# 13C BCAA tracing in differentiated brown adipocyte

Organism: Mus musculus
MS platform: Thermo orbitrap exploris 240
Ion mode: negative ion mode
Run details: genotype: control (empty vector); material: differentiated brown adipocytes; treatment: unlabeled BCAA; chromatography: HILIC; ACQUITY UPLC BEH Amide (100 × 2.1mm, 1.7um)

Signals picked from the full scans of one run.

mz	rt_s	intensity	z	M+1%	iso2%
414.8869	127	2.5e5	-	-	-
235.1817	127	1.8e5	-	-	-
270.9351	127	1.8e5	-	-	-
233.0100	127	1.5e5	-	-	-
227.1654	127	1.3e5	-	-	-
412.9046	127	1.3e5	-	-	-
370.9537	127	1.1e5	-	-	-
126.0310	127	9.4e4	-	-	-
158.9773	127	9.0e4	-	-	-
277.0331	127	8.8e4	-	-	-
198.0408	127	8.6e4	-	-	-
223.0462	127	8.5e4	-	-	-
218.9634	127	7.6e4	-	-	-
99.0088	128	1.1e6	-	-	-
149.0456	128	7.3e5	-	-	-
72.9931	128	6.1e5	-	-	-
116.9345	128	4.6e5	-	-	-
288.9512	128	4.4e5	-	-	-
129.0139	128	3.9e5	-	-	-
117.0194	128	3.7e5	-	-	-
112.0234	128	2.4e5	-	-	-
265.0752	128	2.3e5	-	-	-
336.9100	128	1.4e5	-	-	-
106.0424	128	1.3e5	-	-	-
355.0878	128	1.3e5	-	-	-
162.0772	128	1.1e5	-	-	-
234.0079	128	9.3e4	-	-	-
151.0574	128	3.9e5	-	-	-
284.2678	128	3.4e5	-	-	-
396.9307	128	3.1e5	-	-	-
151.0581	128	3.1e5	-	-	-
178.0510	128	2.7e5	-	-	-
231.0874	128	1.8e5	-	-	-
336.9645	128	1.8e5	-	-	-
147.0453	128	1.8e5	-	-	-
234.0984	128	1.5e5	-	-	-
308.1353	128	1.4e5	-	-	-
112.9993	128	1.3e5	-	-	-
136.9913	128	1.1e5	-	-	-
303.0211	128	1.1e5	-	-	-
163.0613	128	1.0e5	-	-	-
143.0714	128	9.7e4	-	-	-
118.9926	128	9.6e4	-	-	-
257.0156	128	9.5e4	-	-	-
127.0151	128	8.7e4	-	-	-
276.9431	128	7.6e4	-	-	-
347.2799	129	4.1e5	1	21	-
253.0207	129	4.1e5	-	-	-
281.2489	129	2.5e5	-	-	-
374.9486	129	1.7e5	-	-	-
149.0245	129	1.4e5	-	-	-
161.0456	129	1.3e5	-	-	-
167.0350	129	1.1e5	-	-	-
295.1400	129	1.1e5	-	-	-
294.9428	129	1.0e5	-	-	-
207.0049	129	1.0e5	-	-	-
111.0089	129	8.1e4	-	-	-
151.0636	130	8.2e5	1	8	-
449.1500	130	6.1e5	1	21	-
107.0503	130	5.6e5	-	-	-
227.2018	130	4.0e5	-	-	-
157.1234	130	3.1e5	-	-	-
365.1173	130	2.8e5	1	20	-
151.0663	130	2.7e5	-	-	-
199.1706	130	2.5e5	-	-	-
315.9272	130	2.1e5	-	-	-
185.1183	130	1.4e5	-	-	-
222.9532	130	1.3e5	-	-	-
151.0675	130	1.3e5	-	-	-
327.1299	130	1.3e5	-	-	-
292.1920	130	1.2e5	-	-	-
271.1190	130	1.1e5	-	-	-
375.8939	130	9.5e4	-	-	-
245.1144	130	9.3e4	-	-	-
309.1710	130	9.2e4	-	-	-
474.9651	130	9.1e4	-	-	-
337.0239	130	8.8e4	-	-	-
373.2957	130	8.8e4	-	-	-
156.0052	130	8.2e4	-	-	-
312.9875	130	7.8e4	-	-	-
292.9461	131	1.1e6	-	-	-
156.9908	131	2.7e5	-	-	-
305.0449	131	2.5e5	-	-	-
171.1391	131	2.3e5	-	-	-
391.0733	131	1.7e5	-	-	-
241.2175	131	1.6e5	-	-	-
405.1149	131	1.5e5	-	-	-
103.0401	131	1.5e5	-	-	-
238.0934	131	1.5e5	-	-	-
294.1197	131	1.4e5	-	-	-
185.0820	131	1.0e5	-	-	-
311.9018	131	1.0e5	-	-	-
365.0656	131	9.0e4	-	-	-
293.8916	131	8.7e4	-	-	-
163.0765	131	8.5e4	-	-	-
168.9894	131	8.4e4	-	-	-
510.2918	131	8.3e4	-	-	-
143.1078	131	7.6e4	-	-	-
309.0706	132	6.0e5	1	14	-
365.0111	132	5.1e5	-	-	-
325.1507	132	3.1e5	1	24	-
273.0729	132	2.7e5	-	-	-
339.0942	132	2.1e5	-	-	-
455.1420	132	2.0e5	-	-	-
119.0171	132	1.9e5	-	-	-
145.0871	132	1.7e5	-	-	-
277.0135	132	1.5e5	-	-	-
230.0242	132	1.5e5	-	-	-
383.0218	132	1.3e5	-	-	-
214.0490	132	1.2e5	-	-	-
195.0140	132	1.2e5	-	-	-
272.9914	132	9.1e4	-	-	-
329.0813	132	9.0e4	-	-	-
389.0910	132	8.7e4	-	-	-
133.0507	132	8.4e4	-	-	-
193.0510	132	8.2e4	-	-	-
226.0126	132	7.9e4	-	-	-
213.0174	133	9.3e5	-	-	-
261.0382	133	5.1e5	1	14	-
213.0770	133	3.9e5	-	-	-
306.1309	133	3.7e5	-	-	-
215.0144	133	3.2e5	-	-	-
235.0825	133	3.0e5	-	-	-
295.1036	133	2.1e5	-	-	-
116.9726	133	1.5e5	-	-	-
369.0913	133	1.0e5	-	-	-
204.0432	133	9.2e4	-	-	-
208.9347	133	8.2e4	-	-	-
173.0819	133	8.0e4	-	-	-
345.0911	133	8.0e4	-	-	-
184.0615	134	3.2e5	-	-	-
270.0733	134	2.0e5	-	-	-
325.0446	134	1.2e5	-	-	-
253.0001	135	3.0e5	-	-	-
171.9966	135	2.9e5	-	-	-
203.0861	135	2.5e5	-	-	-
143.9915	135	1.8e5	-	-	-
199.0379	135	1.0e5	-	-	-
101.0608	135	7.6e4	-	-	-
202.0863	135	6.6e5	-	-	-
399.0713	135	2.6e5	-	-	-
228.9555	135	1.9e5	-	-	-
287.9945	135	1.9e5	-	-	-
126.9051	135	1.0e5	-	-	-
109.0408	135	9.5e4	-	-	-
329.1244	135	8.9e4	-	-	-
201.0173	135	8.3e4	-	-	-
214.0207	135	7.6e4	-	-	-
266.0447	136	2.3e5	-	-	-
364.9827	136	1.8e5	-	-	-
96.9600	136	1.7e5	-	-	-
271.9487	136	1.2e5	-	-	-
373.0208	136	1.0e5	-	-	-
202.0588	136	8.9e4	-	-	-
255.9746	137	8.1e5	-	-	-
202.0724	137	6.0e5	-	-	-
121.0272	137	4.5e5	-	-	-
315.0159	137	2.0e5	-	-	-
113.9914	137	2.0e5	-	-	-
171.0034	137	1.2e5	-	-	-
282.0865	137	7.6e4	-	-	-
146.9660	138	1.1e6	-	-	-
191.0133	138	4.5e5	-	-	-
340.9518	138	1.3e5	-	-	-
289.0929	138	1.0e5	-	-	-
227.0598	138	8.8e4	-	-	-
357.0824	139	1.9e5	-	-	-
193.0256	139	1.2e5	-	-	-
123.0362	139	9.8e4	-	-	-
407.1095	140	1.1e6	1	19	-
351.0500	140	2.9e5	-	-	-
363.1195	140	8.3e4	-	-	-
368.1461	140	7.7e4	-	-	-
187.0193	140	7.6e4	-	-	-
158.9391	141	2.9e5	-	-	-
185.0222	141	2.6e5	-	-	-
161.9137	141	1.9e5	-	-	-
271.0592	141	1.6e5	-	-	-
298.0782	141	1.6e5	-	-	-
393.1301	141	1.5e5	-	-	-
328.1253	141	1.4e5	-	-	-
371.0858	141	9.8e4	-	-	-
279.9866	141	7.9e4	-	-	-
179.9890	142	5.3e5	-	-	-
323.0540	142	3.1e5	-	-	-
236.9937	142	2.1e5	-	-	-
300.0808	142	1.8e5	-	-	-
182.9887	142	1.8e5	-	-	-
387.1658	142	1.3e5	-	-	-
228.0282	142	1.2e5	-	-	-
228.0646	142	1.1e5	-	-	-
381.0592	142	1.1e5	-	-	-
345.0027	142	9.6e4	-	-	-
339.0272	142	8.9e4	-	-	-
178.9882	142	3.8e5	-	-	-
271.0825	142	2.6e5	-	-	-
79.9573	142	2.5e5	-	-	-
219.0064	142	2.2e5	-	-	-
357.1188	142	1.3e5	-	-	-
238.9908	142	8.6e4	-	-	-
121.0331	143	2.5e5	-	-	-
366.0610	143	1.3e5	-	-	-
212.0412	143	1.1e5	-	-	-
109.9421	143	8.6e4	-	-	-
206.0071	144	5.6e5	1	9	-
219.9897	144	1.3e5	-	-	-
179.0375	145	2.5e5	-	-	-
127.0037	145	2.2e5	-	-	-
282.0056	145	1.4e5	-	-	-
331.9730	145	9.0e4	-	-	-
193.0718	145	8.9e4	-	-	-
265.0483	146	1.0e6	1	16	-
217.0175	146	4.3e5	1	11	-
193.0255	146	1.1e5	-	-	-
347.0509	146	8.6e4	-	-	-
268.0789	146	7.8e4	-	-	-
121.0325	147	2.7e5	-	-	-
259.0645	147	1.7e5	-	-	-
281.0223	147	1.2e5	-	-	-
286.0934	147	8.5e4	-	-	-
315.1089	147	8.3e4	-	-	-
94.9808	147	5.6e5	-	-	-
180.9852	147	1.4e5	-	-	-
97.0407	147	1.2e5	-	-	-
167.9972	147	1.0e5	-	-	-
113.9914	148	2.4e5	-	-	-
285.0358	148	9.2e4	-	-	-
265.0114	149	2.4e5	-	-	-
255.0472	149	1.5e5	-	-	-
211.0281	149	1.2e5	-	-	-
351.2205	149	8.8e4	-	-	-
181.0176	150	8.6e4	-	-	-
225.0980	151	1.4e5	-	-	-
205.0289	151	1.2e5	-	-	-
213.0771	151	9.2e4	-	-	-
169.0118	152	7.2e5	-	-	-
253.0931	152	1.4e5	-	-	-
247.0016	152	1.1e5	-	-	-
171.8320	152	8.3e4	-	-	-
231.0276	152	9.6e5	1	10	-
315.0837	152	1.3e5	-	-	-
305.1721	152	1.1e5	-	-	-
186.0456	153	8.6e4	-	-	-
162.9399	154	2.1e5	-	-	-
86.9867	154	8.4e4	-	-	-
165.0193	155	7.1e5	-	-	-
212.9807	155	6.0e5	-	-	-
280.0676	155	2.1e5	-	-	-
86.9995	155	1.9e5	-	-	-
401.2404	155	1.9e5	-	-	-
86.9999	155	1.8e5	-	-	-
194.8558	155	1.3e5	-	-	-
202.0547	155	1.1e5	-	-	-
330.1924	155	9.9e4	-	-	-
290.0365	155	9.0e4	-	-	-
202.1115	155	8.7e4	-	-	-
116.9286	156	1.1e6	-	-	-
87.0034	156	4.5e5	-	-	-
207.9535	156	2.7e5	-	-	-
87.0017	156	2.3e5	-	-	-
157.0506	156	1.3e5	-	-	-
340.0103	156	1.0e5	-	-	-
290.9691	156	8.9e4	-	-	-
202.0851	157	1.2e6	1	9	-
169.0118	157	8.4e5	-	-	-
203.0743	157	6.1e5	-	-	-
203.0325	157	3.2e5	-	-	-
316.9214	157	1.5e5	-	-	-
275.0458	157	1.1e5	-	-	-
341.0404	157	1.1e5	-	-	-
305.0071	157	8.6e4	-	-	-
399.0306	157	8.6e4	-	-	-
120.0204	157	8.4e4	-	-	-
323.1979	157	8.4e4	-	-	-
348.9897	157	8.4e4	-	-	-
201.0070	157	7.7e4	-	-	-
158.8709	157	7.5e4	-	-	-
289.0332	158	6.3e5	-	-	-
264.0127	158	3.3e5	-	-	-
181.0004	158	3.1e5	-	-	-
197.0569	158	2.2e5	-	-	-
255.9683	158	1.3e5	-	-	-
196.8531	158	1.2e5	-	-	-
257.1032	158	1.1e5	-	-	-
223.0463	158	1.0e5	-	-	-
160.9413	158	9.2e4	-	-	-
166.0227	158	9.1e4	-	-	-
155.0018	158	1.0e6	-	-	-
307.0050	158	8.0e5	-	-	-
212.9808	158	6.6e5	-	-	-
132.0748	158	3.7e5	-	-	-
182.0295	158	1.9e5	-	-	-
384.0981	158	1.7e5	-	-	-
270.0885	158	1.3e5	-	-	-
275.0539	158	9.9e4	-	-	-
203.0862	159	4.7e5	-	-	-
322.9790	159	2.3e5	-	-	-
253.0403	159	1.2e5	-	-	-
319.0762	159	9.6e4	-	-	-
175.9415	159	8.2e4	-	-	-
171.9864	160	1.1e6	-	-	-
202.0722	160	9.3e5	-	-	-
203.0862	160	4.3e5	-	-	-
231.9436	160	3.3e5	-	-	-
182.9966	160	2.5e5	-	-	-
202.0684	160	2.2e5	-	-	-
281.9845	160	2.2e5	-	-	-
300.9881	160	2.2e5	-	-	-
267.0723	160	2.1e5	-	-	-
163.0400	160	2.0e5	-	-	-
87.0298	160	1.6e5	-	-	-
86.9955	160	1.4e5	-	-	-
736.0062	160	1.3e5	-	-	-
86.9885	160	1.0e5	-	-	-
221.8748	160	1.0e5	-	-	-
223.8726	160	7.8e4	-	-	-
285.0103	160	7.7e4	-	-	-
214.9790	160	7.6e4	-	-	-
223.0824	161	5.3e5	-	-	-
202.0886	161	2.8e5	-	-	-
171.0430	161	2.0e5	-	-	-
86.9934	161	1.7e5	-	-	-
229.1083	161	1.4e5	-	-	-
86.9908	161	1.1e5	-	-	-
323.9551	161	9.6e4	-	-	-
250.0570	161	8.5e4	-	-	-
244.8973	161	7.6e4	-	-	-
198.0102	162	4.8e5	-	-	-
498.2897	162	4.2e5	1	35	-
307.9421	162	2.5e5	-	-	-
87.0224	162	1.5e5	-	-	-
201.0709	162	1.1e5	-	-	-
323.9160	162	1.0e5	-	-	-
215.0328	162	9.8e4	-	-	-
109.9420	162	8.8e4	-	-	-
86.9848	162	8.6e4	-	-	-
195.0876	163	6.9e5	-	-	-
279.0294	163	4.4e5	-	-	-
241.0695	163	3.5e5	1	16	-
79.9573	163	2.3e5	-	-	-
238.9384	163	1.7e5	-	-	-
181.0176	163	8.4e4	-	-	-
283.9518	163	8.4e4	-	-	-
90.0164	163	8.3e4	-	-	-
154.0371	163	8.0e4	-	-	-
135.9711	163	7.6e4	-	-	-
249.0630	164	2.2e5	-	-	-
290.0319	164	1.1e5	-	-	-
392.9191	164	1.0e5	-	-	-
96.0091	164	9.7e4	-	-	-
202.0505	164	7.7e4	-	-	-
335.0341	164	7.6e4	-	-	-
105.0194	164	1.9e5	-	-	-
186.0773	164	9.1e4	-	-	-
319.9586	164	7.9e4	-	-	-
203.0743	165	4.4e5	-	-	-
357.9823	165	1.7e5	-	-	-
239.0773	165	1.4e5	-	-	-
202.0948	165	1.2e5	-	-	-
197.9424	165	1.1e5	-	-	-
509.2887	166	2.4e5	1	30	-
254.9655	166	1.8e5	-	-	-
278.0520	166	1.6e5	-	-	-
187.9604	166	1.5e5	-	-	-
80.9652	167	1.5e5	-	-	-
165.0782	167	1.5e5	-	-	-
443.0894	167	8.2e4	-	-	-
86.0248	168	2.5e5	-	-	-
163.0400	168	2.0e5	-	-	-
113.9913	168	1.9e5	-	-	-
225.0437	168	1.6e5	-	-	-
171.8316	168	9.5e4	-	-	-
391.9820	168	9.2e4	-	-	-
139.9910	168	8.8e4	-	-	-
417.0027	169	1.8e5	-	-	-
202.0959	169	1.0e5	-	-	-
383.9398	169	9.1e4	-	-	-
364.9631	169	8.9e4	-	-	-
115.9990	169	8.8e4	-	-	-
120.0204	169	8.3e4	-	-	-
224.9602	169	7.9e4	-	-	-
141.0170	170	1.0e6	-	-	-
195.9454	170	2.7e5	-	-	-
272.9931	170	1.4e5	-	-	-
322.0466	170	8.5e4	-	-	-
247.9848	171	9.5e5	1	7	-
139.9825	171	5.0e5	-	-	-
298.9627	171	3.9e5	-	-	-
242.0438	171	3.0e5	-	-	-
266.0600	171	2.4e5	-	-	-
323.1074	171	2.0e5	-	-	-
194.8558	171	1.5e5	-	-	-
147.0663	171	1.3e5	-	-	-
263.9588	171	1.1e5	-	-	-
202.0621	171	1.1e5	-	-	-
161.0455	171	9.8e4	-	-	-
294.0833	171	7.3e5	1	16	-
197.0317	171	5.7e5	-	-	-
269.0628	171	4.2e5	-	-	-
177.0227	171	3.3e5	-	-	-
